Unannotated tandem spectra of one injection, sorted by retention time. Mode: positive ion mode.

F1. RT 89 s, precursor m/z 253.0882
# Peak m/z,RA %
59.0633,39
88.9378,3
114.9537,3
116.9679,72
134.9792,6
152.9891,3
195.0358,100
253.0877,11

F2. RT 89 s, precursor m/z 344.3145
# Peak m/z,RA %
77.0407,3
119.0849,6
152.0689,3
153.0698,8
215.0288,8
233.0397,2
250.9957,3
251.0487,8
284.2974,30
291.2619,3
309.2753,2
326.2249,2
327.0787,100
327.1997,3
344.3152,29

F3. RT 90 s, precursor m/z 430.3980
# Peak m/z,RA %
59.0625,49
229.9261,3
269.1561,1
339.1091,1
392.3201,3
413.2960,3
430.3995,100

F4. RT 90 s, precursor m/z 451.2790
# Peak m/z,RA %
59.0629,74
64.9031,12
85.0263,20
210.8673,42
339.2897,100
390.9683,72
391.1483,14

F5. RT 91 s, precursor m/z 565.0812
# Peak m/z,RA %
116.9691,5
195.0362,13
310.9923,13
329.0030,12
371.0235,5
371.0560,100

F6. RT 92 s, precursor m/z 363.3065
# Peak m/z,RA %
57.0787,3
59.0640,6
71.0877,3
89.0603,10
98.9751,2
123.1162,4
140.9251,3
149.0162,3
182.9686,7
195.0365,6
195.1189,9
195.1307,3
196.9341,3
198.9762,19
200.9471,9
216.9838,4
223.1673,2
242.9382,9
242.9574,3
242.9892,16
244.9419,8
251.0493,10
302.9460,2
302.9816,8
303.0774,8
303.1474,6
318.9543,13
363.3030,100

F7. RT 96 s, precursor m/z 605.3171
# Peak m/z,RA %
59.0604,3
59.0673,1
89.0624,2
133.0880,2
177.1231,2
195.0411,6
217.0190,41
411.0485,59
411.3678,2
438.9352,1
544.3307,4
545.3397,4
561.1261,4
588.1779,15
605.3213,100

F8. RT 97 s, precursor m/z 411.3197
# Peak m/z,RA %
59.0634,13
84.0818,4
115.0795,2
130.0853,3
149.0243,9
150.0297,6
175.0156,3
195.0371,6
217.0177,100
217.1072,3
231.0794,4
232.9832,6
250.9928,2
292.9969,5
293.0110,3
293.1744,4
319.1894,3
351.0543,6
351.1812,7
351.2248,7
355.2048,6
375.3124,5
394.2321,9

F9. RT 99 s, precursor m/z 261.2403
# Peak m/z,RA %
57.0752,7
93.0748,7
98.9775,100
99.9805,43
101.0060,7
116.9822,8
140.0030,58
140.9592,19
141.0044,16
141.0338,11
158.9955,32
159.0329,27
159.9960,30
160.0408,32
161.0707,12
176.9996,10
177.0426,13
178.0106,21
178.0491,26
180.9784,15
200.0186,10
201.0400,42
201.0609,17
219.0527,18
243.1512,8
243.1963,4

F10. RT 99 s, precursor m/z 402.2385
# Peak m/z,RA %
59.0610,7
283.2614,100
353.3069,16
385.2115,17

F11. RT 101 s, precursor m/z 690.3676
# Peak m/z,RA %
104.1076,3
184.0736,12
478.3231,8
496.3394,100
690.3633,18

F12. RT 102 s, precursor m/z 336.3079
# Peak m/z,RA %
57.0721,9
58.8908,2
59.0629,41
71.0870,10
89.0621,8
99.1196,4
133.0844,6
151.0974,32
318.2661,5
319.2819,100

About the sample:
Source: Mus musculus
Health: diabetic
Method: positive ion mode
Material: Sciatic Nerve
Genotype: db/db diabetic
Dataset: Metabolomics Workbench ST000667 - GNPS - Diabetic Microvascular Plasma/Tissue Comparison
